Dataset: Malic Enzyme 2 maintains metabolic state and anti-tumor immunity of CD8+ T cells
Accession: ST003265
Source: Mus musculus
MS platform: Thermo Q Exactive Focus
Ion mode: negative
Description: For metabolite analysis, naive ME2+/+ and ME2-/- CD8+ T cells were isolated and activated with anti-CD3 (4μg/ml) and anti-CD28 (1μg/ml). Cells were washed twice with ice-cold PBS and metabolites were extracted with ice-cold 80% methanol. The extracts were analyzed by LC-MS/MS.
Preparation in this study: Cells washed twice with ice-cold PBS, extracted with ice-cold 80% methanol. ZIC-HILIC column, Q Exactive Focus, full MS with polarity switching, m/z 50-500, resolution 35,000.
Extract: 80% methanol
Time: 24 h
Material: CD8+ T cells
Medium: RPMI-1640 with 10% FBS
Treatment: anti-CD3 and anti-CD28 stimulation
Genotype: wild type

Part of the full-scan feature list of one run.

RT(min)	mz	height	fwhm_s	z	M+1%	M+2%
11.42	146.961	1.4e5	16	-	-	-
11.45	199.171	1.4e6	111	-	-	-
11.45	281.249	6.7e5	314	-	-	-
11.45	106.041	5.7e5	5	-	-	-
11.45	223.020	3.8e5	123	-	-	-
11.45	213.186	2.8e5	296	-	-	-
11.45	300.010	1.5e5	33	-	-	-
11.47	121.030	1.1e6	18	-	-	-
11.47	381.010	3.0e5	42	-	-	-
11.48	127.001	2.2e6	8	-	-	-
11.50	126.003	7.9e5	7	-	-	-
11.50	141.014	1.8e5	18	-	-	-
11.51	180.067	1.5e6	26	-	-	-
11.51	116.072	8.7e5	39	-	-	-
11.51	255.073	1.5e5	9	-	-	-
11.51	266.019	1.5e5	26	-	-	-
11.53	179.056	2.1e6	9	-	-	-
11.53	126.003	9.0e5	10	-	-	-
11.53	281.997	7.6e5	26	-	-	-
11.53	79.957	4.0e5	10	-	-	-
11.53	191.995	2.2e5	32	-	-	-
11.53	222.135	1.6e5	15	-	-	-
11.54	75.009	1.3e6	14	1	3	-
11.54	121.030	1.1e6	5	-	-	-
11.54	115.040	7.1e5	118	-	-	-
11.54	228.205	3.0e5	296	-	-	-
11.54	185.155	2.6e5	170	-	-	-
11.54	364.001	2.3e5	22	-	-	-
11.54	267.981	1.5e5	15	-	-	-
11.56	130.088	7.4e5	5	-	-	-
11.56	257.240	1.5e5	15	-	-	-
11.57	275.032	2.6e5	8	-	-	-
11.59	127.002	2.0e6	4	-	-	-
11.59	191.104	3.5e5	24	-	-	-
11.59	308.099	2.9e5	9	1	19	-
11.59	210.039	2.1e5	10	-	-	-
11.60	179.056	2.3e6	5	-	-	-
11.62	227.202	1.7e6	108	-	-	-
11.62	94.981	1.3e6	30	-	-	-
11.62	217.011	1.8e5	11	-	-	-
11.64	106.041	9.7e5	3	-	-	-
11.65	181.015	2.6e5	5	-	-	-
11.67	172.143	1.6e5	253	-	-	-
11.68	115.040	6.9e5	18	-	-	-
11.68	192.052	3.0e5	5	-	-	-
11.68	217.049	1.7e5	4	-	-	-
11.68	146.961	1.4e5	15	-	-	-
11.70	208.985	6.9e5	30	-	-	-
11.70	304.071	2.7e5	11	1	12	-
11.70	311.975	2.0e5	12	-	-	-
11.70	288.014	1.5e5	23	-	-	-
11.71	113.025	9.0e5	17	-	-	-
11.71	125.011	5.6e5	23	-	-	-
11.71	79.957	5.1e5	10	-	-	-
11.71	176.984	3.2e5	13	-	-	-
11.71	179.038	1.8e5	47	-	-	-
11.71	310.997	1.6e5	8	-	-	-
11.73	271.004	1.8e6	10	1	3	9
11.73	181.072	1.7e6	8	-	-	-
11.73	206.011	1.1e6	25	-	-	-
11.73	171.139	1.0e6	61	-	-	-
11.73	76.970	4.7e5	21	-	-	-
11.73	125.007	2.5e5	22	-	-	-
11.73	418.002	2.4e5	7	-	-	-
11.73	376.969	2.4e5	9	-	-	-
11.73	369.122	2.0e5	14	-	-	-
11.73	164.000	1.9e5	10	-	-	-
11.73	249.022	1.8e5	7	-	-	-
11.74	106.041	1.5e6	3	-	-	-
11.74	269.965	2.6e5	12	-	-	-
11.74	109.041	2.0e5	3	-	-	-
11.74	335.937	1.5e5	12	-	-	-
11.76	105.019	4.3e5	7	-	-	-
11.76	181.966	2.6e5	27	-	-	-
11.76	116.035	1.7e5	5	-	-	-
11.76	98.025	1.4e5	11	-	-	-
11.77	130.088	7.1e5	21	-	-	-
11.79	287.053	1.3e6	6	1	13	-
11.79	113.025	1.2e6	5	-	-	-
11.79	111.020	5.7e5	6	-	-	-
11.79	194.906	1.5e5	9	-	-	-
11.80	71.014	1.2e6	15	-	-	-
11.82	116.929	6.8e5	8	-	-	-
11.82	198.075	3.3e5	15	1	12	-
11.82	217.008	1.6e5	9	-	-	-
11.85	217.030	2.4e6	42	-	-	-
11.85	113.025	1.4e6	4	-	-	-
11.85	134.895	4.5e5	4	-	-	-
11.85	249.110	2.2e5	6	-	-	-
11.85	219.046	2.2e5	24	-	-	-
11.85	136.892	1.9e5	5	-	-	-
11.88	74.025	2.6e5	8	-	-	-
11.89	176.984	3.8e5	13	-	-	-
11.89	165.020	3.3e5	11	-	-	-
11.91	71.014	1.4e6	7	-	-	-
11.91	161.046	7.7e5	16	-	-	-
11.92	116.072	1.9e6	4	-	-	-
11.92	73.030	6.2e5	11	-	-	-
11.94	119.017	1.4e6	16	-	-	-
11.94	121.030	9.4e5	4	-	-	-
11.94	165.020	2.4e5	7	-	-	-
11.95	72.993	3.8e5	21	-	-	-
11.97	113.025	1.9e6	7	-	-	-
11.97	101.025	1.3e6	8	-	-	-
11.98	135.030	1.8e6	4	1	6	-
11.98	114.056	1.6e6	19	-	-	-
11.98	116.072	1.2e6	9	-	-	-
12.00	306.041	1.4e6	5	1	11	5
12.00	106.041	8.4e5	3	-	-	-
12.00	328.023	2.7e5	5	-	-	-
12.02	179.038	1.6e5	8	-	-	-
12.03	176.984	3.2e5	5	-	-	-
12.05	182.075	3.6e5	25	-	-	-
12.05	453.105	2.3e5	5	2	66	-
12.06	167.021	2.1e6	5	1	6	-
12.06	106.041	1.8e6	4	-	-	-
12.06	114.056	1.7e6	6	-	-	-
12.06	109.041	2.0e5	3	-	-	-
12.06	229.003	1.6e5	34	-	-	-
12.08	176.984	3.4e5	7	-	-	-
12.09	157.124	6.0e5	79	-	-	-
12.09	180.088	4.5e5	6	-	-	-
12.09	153.017	3.7e5	21	-	-	-
12.11	202.988	1.1e6	24	-	-	-
12.11	217.049	5.1e5	30	-	-	-
12.11	187.098	4.8e5	5	-	-	-
12.11	218.034	1.4e5	36	-	-	-
12.12	101.025	2.0e6	10	-	-	-
12.12	241.012	1.4e5	4	-	-	-
12.14	85.030	1.1e6	22	1	5	-
12.14	73.030	9.4e5	11	-	-	-
12.15	180.088	1.6e6	4	1	8	-
12.15	112.986	8.7e5	14	-	-	-
12.15	130.088	6.4e5	34	-	-	-
12.15	115.040	5.5e5	39	-	-	-
12.15	72.993	3.8e5	26	-	-	-
12.15	279.922	2.0e5	10	-	-	-
12.15	83.014	1.9e5	25	-	-	-
12.15	217.006	1.8e5	13	-	-	-
12.15	244.068	1.3e5	19	-	-	-
12.15	360.124	1.3e5	25	-	-	-
12.17	119.017	2.0e6	15	-	-	-
12.17	120.067	1.5e6	6	1	4	-
12.17	116.935	1.1e6	16	-	-	-
12.17	76.970	6.3e5	25	-	-	-
12.17	153.017	4.3e5	20	-	-	-
12.17	95.014	3.0e5	35	-	-	-
12.17	70.030	2.3e5	8	-	-	-
12.17	321.081	2.0e5	25	-	-	-
12.18	117.020	2.2e6	5	-	-	-
12.18	119.035	1.9e6	10	-	-	-
12.18	161.046	1.6e6	14	1	7	-
12.18	114.056	1.5e6	4	-	-	-
12.18	305.046	1.2e6	30	1	13	-
12.18	121.030	9.3e5	8	-	-	-
12.18	225.062	3.5e5	34	-	-	-
12.18	308.116	2.0e5	10	-	-	-
12.20	73.030	1.2e6	6	-	-	-
12.20	143.035	8.5e5	22	1	9	-
12.20	149.046	3.9e5	29	-	-	-
12.20	250.055	2.8e5	125	-	-	-
12.21	101.025	2.0e6	6	1	7	-
12.21	242.052	1.2e6	49	1	10	4
12.21	239.078	1.1e6	35	1	12	-
12.21	131.035	4.4e5	31	-	-	-
12.21	201.038	2.2e5	30	-	-	-
12.23	119.017	1.9e6	4	-	-	-
12.23	359.120	9.1e5	26	-	-	-
12.23	176.984	2.9e5	9	-	-	-
12.23	211.002	2.5e5	6	-	-	-
12.24	261.060	2.2e5	30	-	-	-
12.24	179.038	2.1e5	24	-	-	-
12.26	367.106	1.1e6	25	-	-	-
12.26	366.110	2.7e5	25	-	-	-
12.26	181.061	2.0e5	28	-	-	-
12.27	161.046	1.4e6	16	-	-	-
12.27	180.060	8.0e5	14	-	-	-
12.30	101.025	1.7e6	14	-	-	-
12.32	196.059	7.0e5	10	1	8	-
12.32	182.044	1.4e5	11	-	-	-
12.33	83.025	1.4e6	17	-	-	-
12.33	109.041	4.2e5	5	-	-	-
12.33	294.120	2.8e5	11	-	-	-
12.33	118.041	1.6e5	5	-	-	-
12.33	171.067	1.5e5	5	-	-	-
12.33	146.961	1.5e5	15	-	-	-
12.33	159.067	1.5e5	4	-	-	-
12.33	157.052	1.4e5	5	-	-	-
12.35	368.109	1.4e5	20	-	-	-
12.36	272.046	1.8e5	10	-	-	-
12.38	71.014	1.9e6	8	-	-	-
12.38	165.020	7.6e5	5	-	-	-
12.39	73.030	1.2e6	20	-	-	-
12.39	121.030	1.1e6	12	-	-	-
12.39	173.082	1.8e5	5	-	-	-
12.41	119.017	1.7e6	11	-	-	-
12.41	217.007	1.6e5	6	-	-	-
12.42	176.984	4.0e5	7	-	-	-
12.42	106.041	3.8e5	5	-	-	-
12.44	216.099	9.3e5	11	1	9	-
12.46	260.063	1.4e5	9	-	-	-
12.47	116.935	1.2e6	14	-	-	-
12.49	179.038	1.7e5	11	-	-	-
12.50	127.001	9.3e5	8	-	-	-
12.50	165.020	8.2e5	7	1	10	-
12.50	112.986	8.0e5	31	-	-	-
12.52	121.030	1.0e6	11	-	-	-
12.52	106.041	5.1e5	6	-	-	-
12.52	146.961	1.5e5	25	-	-	-
12.54	176.984	5.3e5	8	-	-	-
12.54	203.023	2.8e5	10	-	-	-
12.54	304.061	1.9e5	10	-	-	-
12.56	96.978	1.4e5	10	-	-	-
12.61	245.044	1.2e6	7	1	6	-
12.64	176.984	6.1e5	6	-	-	-
12.64	295.152	2.0e5	13	-	-	-
12.64	286.974	1.6e5	43	-	-	-
12.64	358.148	1.4e5	14	-	-	-
12.66	146.966	1.3e6	10	-	-	-
12.66	121.030	8.2e5	10	-	-	-
12.66	99.007	6.0e5	6	-	-	-
12.66	130.088	5.7e5	21	-	-	-
12.66	309.040	5.6e5	11	1	12	-
12.66	270.943	3.0e5	39	-	-	-
12.66	154.948	2.8e5	87	-	-	-
12.66	400.869	2.3e5	30	-	-	-
12.66	120.017	1.3e5	127	-	-	-
12.66	331.128	1.3e5	10	-	-	-
12.68	117.020	1.9e6	11	-	-	-
12.68	127.002	8.6e5	35	-	-	-
12.68	188.940	2.9e5	41	-	-	-
12.68	134.973	2.0e5	60	-	-	-
12.68	310.936	1.9e5	32	-	-	-
12.68	262.908	1.6e5	38	-	-	-
12.68	119.947	1.6e5	53	-	-	-
12.68	346.929	1.4e5	40	-	-	-
12.71	119.017	2.2e6	48	-	-	-
12.71	143.108	4.4e5	162	-	-	-
12.73	176.984	5.9e5	6	-	-	-
12.73	244.906	1.4e5	35	-	-	-
12.75	228.932	5.9e5	37	-	-	-
12.75	334.897	2.8e5	35	-	-	-
12.75	294.904	2.3e5	32	-	-	-
12.75	143.992	1.8e5	42	-	-	-
12.75	159.010	1.6e5	52	-	-	-
12.78	76.970	9.4e5	110	-	-	-
12.78	172.958	7.1e5	16	-	-	-
12.78	162.960	4.3e5	37	-	-	-
12.78	328.880	1.9e5	35	1	18	-
12.78	268.925	1.9e5	35	-	-	-
12.80	146.966	1.4e6	11	-	-	-
12.80	176.984	5.9e5	51	-	-	-
12.80	108.013	3.4e5	24	-	-	-
12.80	109.041	3.0e5	10	-	-	-
12.82	114.937	2.3e6	8	-	-	-
12.82	73.030	7.7e5	18	-	-	-
12.85	112.986	6.7e5	13	-	-	-
12.85	204.971	5.4e5	47	-	-	-
12.85	146.046	4.6e5	6	-	-	-
12.85	394.852	1.4e5	32	-	-	-
12.87	194.906	2.7e5	79	-	-	-
12.89	246.982	3.6e5	52	-	-	-
12.89	116.973	2.3e5	89	-	-	-
12.89	236.953	1.5e5	41	-	-	-
12.92	203.023	3.0e5	18	-	-	-
12.94	181.010	2.3e5	60	-	-	-
12.94	222.915	1.7e5	42	-	-	-
12.94	240.965	1.5e5	51	-	-	-
12.96	146.966	1.4e6	24	-	-	-
12.96	145.062	6.6e5	21	-	-	-
13.01	101.025	7.8e5	16	1	7	-
13.01	145.015	7.8e5	11	1	6	-
13.01	172.958	6.7e5	55	-	-	-
13.01	196.995	4.9e5	86	-	-	-
13.01	116.929	3.2e5	32	-	-	-
13.01	179.038	2.4e5	44	-	-	-
13.01	166.997	1.5e5	10	-	-	-
13.04	201.021	3.0e5	97	-	-	-
13.04	280.957	1.8e5	51	-	-	-
13.13	130.051	1.4e6	24	-	-	-
13.13	128.036	8.1e5	10	-	-	-
13.13	145.062	7.0e5	11	-	-	-
13.15	168.028	1.5e6	42	-	-	-
13.15	115.004	1.2e6	8	1	5	-
13.15	71.014	5.7e5	10	-	-	-
13.15	273.993	2.9e5	37	-	-	-
13.15	208.021	2.4e5	39	-	-	-
13.15	313.985	1.8e5	31	-	-	-
13.18	167.998	2.8e5	11	-	-	-
13.18	337.064	2.3e5	32	-	-	-
13.18	253.006	1.6e5	32	-	-	-
13.20	74.025	6.2e5	31	-	-	-
13.20	359.046	2.3e5	14	-	-	-
13.22	106.041	1.7e6	7	-	-	-
13.22	250.031	5.3e5	43	1	12	-
13.22	109.041	2.5e5	5	-	-	-
13.22	91.030	2.1e5	10	-	-	-
13.22	132.057	1.8e5	11	-	-	-
13.22	302.046	1.6e5	11	-	-	-
13.22	290.024	1.3e5	45	-	-	-
13.25	121.030	8.2e5	5	-	-	-
13.27	73.030	1.4e6	14	1	5	-
13.29	146.966	7.6e5	8	-	-	-
13.33	73.030	1.8e6	10	1	4	-
13.33	350.041	6.1e5	39	1	17	-
13.33	272.089	5.6e5	35	-	-	-
13.35	145.062	8.7e5	13	-	-	-
13.35	99.009	3.1e5	12	-	-	-
13.35	217.008	1.4e5	19	-	-	-
13.38	108.013	8.3e5	8	-	-	-
13.38	307.075	1.8e5	28	-	-	-
13.40	301.066	2.2e5	22	-	-	-
13.42	74.025	9.8e5	8	-	-	-
13.42	146.966	7.3e5	32	-	-	-
13.44	145.062	1.1e6	5	-	-	-
13.44	372.023	2.2e5	39	-	-	-
13.44	228.049	2.1e5	39	-	-	-
13.44	344.024	2.0e5	32	-	-	-
13.44	345.030	1.9e5	22	-	-	-
13.46	147.049	5.2e5	39	-	-	-
13.46	236.016	2.7e5	37	-	-	-
13.46	279.922	2.5e5	12	-	-	-
13.46	154.012	2.3e5	36	-	-	-
13.46	288.066	1.6e5	32	-	-	-
13.46	344.033	1.6e5	29	-	-	-
13.48	244.014	4.3e5	42	1	9	-
13.48	231.024	2.7e5	34	-	-	-
13.48	246.030	2.3e5	10	-	-	-
13.48	315.082	2.3e5	31	-	-	-
13.48	215.029	1.9e5	28	-	-	-
13.50	199.171	1.3e6	549	-	-	-
13.50	128.036	1.0e6	28	-	-	-
13.50	102.056	8.3e5	32	1	5	-
13.50	212.054	4.3e5	15	-	-	-
13.50	170.044	2.7e5	14	-	-	-
13.50	497.095	2.2e5	32	1	23	-
13.50	114.020	1.4e5	24	-	-	-
13.52	133.014	1.4e6	36	-	-	-
13.52	121.030	1.0e6	19	-	-	-
13.52	118.051	8.2e5	14	-	-	-
13.52	404.046	2.2e5	33	-	-	-
13.52	519.077	2.0e5	30	-	-	-
13.52	288.041	1.5e5	14	-	-	-
13.52	323.048	1.4e5	25	-	-	-
13.54	74.025	1.6e6	8	-	-	-
13.54	145.062	1.1e6	8	-	-	-
13.54	203.023	4.4e5	36	-	-	-
13.54	109.041	3.5e5	9	-	-	-
13.54	145.052	2.6e5	6	-	-	-
13.59	116.935	1.4e6	97	1	4	-
13.59	229.999	2.4e5	31	-	-	-
13.61	115.040	7.2e5	59	-	-	-
13.61	132.982	5.6e5	93	-	-	-
13.61	188.057	2.0e5	8	-	-	-
13.61	216.998	1.6e5	30	-	-	-
13.61	308.099	1.6e5	8	-	-	-
13.61	221.031	1.5e5	86	-	-	-
13.63	118.051	1.9e6	10	1	6	-
13.63	200.054	2.0e5	14	-	-	-
13.63	203.029	1.9e5	15	-	-	-
13.67	220.119	1.4e5	6	-	-	-
13.67	146.083	1.3e5	6	-	-	-
13.69	202.027	4.8e5	75	-	-	-
13.69	202.029	2.8e5	75	-	-	-
13.71	115.040	7.0e5	9	-	-	-
13.71	174.041	2.7e5	7	-	-	-
13.71	378.135	1.7e5	8	-	-	-
13.73	119.017	1.8e6	18	-	-	-
13.73	176.984	3.2e5	18	-	-	-
13.73	165.020	2.0e5	22	-	-	-
13.73	322.968	1.7e5	33	-	-	-
13.76	147.030	5.0e5	9	-	-	-
13.76	187.010	3.1e5	74	-	-	-
13.76	256.996	3.1e5	89	-	-	-
13.76	90.972	2.0e5	26	-	-	-
13.76	374.993	2.0e5	43	-	-	-
13.78	146.046	2.1e6	12	-	-	-
13.78	210.960	1.3e5	54	-	-	-
13.80	121.030	1.1e6	16	-	-	-
13.82	232.014	1.5e6	9	1	9	-
13.82	156.028	7.4e5	11	-	-	-
13.82	103.004	6.8e5	13	-	-	-
13.82	171.039	2.3e5	8	-	-	-
13.82	272.007	1.9e5	11	-	-	-
13.82	217.999	1.4e5	9	-	-	-
13.85	131.046	1.4e6	7	-	-	-
13.85	190.004	5.6e5	11	-	-	-
13.85	167.044	4.8e5	16	-	-	-
13.85	216.037	3.8e5	11	1	15	-
13.85	326.044	2.6e5	13	-	-	-
13.85	247.025	2.3e5	7	-	-	-
13.85	382.076	1.8e5	5	-	-	-
13.87	664.119	5.0e5	5	-	-	-
13.87	273.009	2.1e5	12	-	-	-
13.87	252.970	2.0e5	97	-	-	-
13.87	260.072	1.8e5	16	-	-	-
13.87	226.084	1.3e5	15	-	-	-
13.89	203.023	5.1e5	24	-	-	-
13.89	230.040	4.5e5	9	-	-	-
13.89	249.047	3.2e5	13	-	-	-
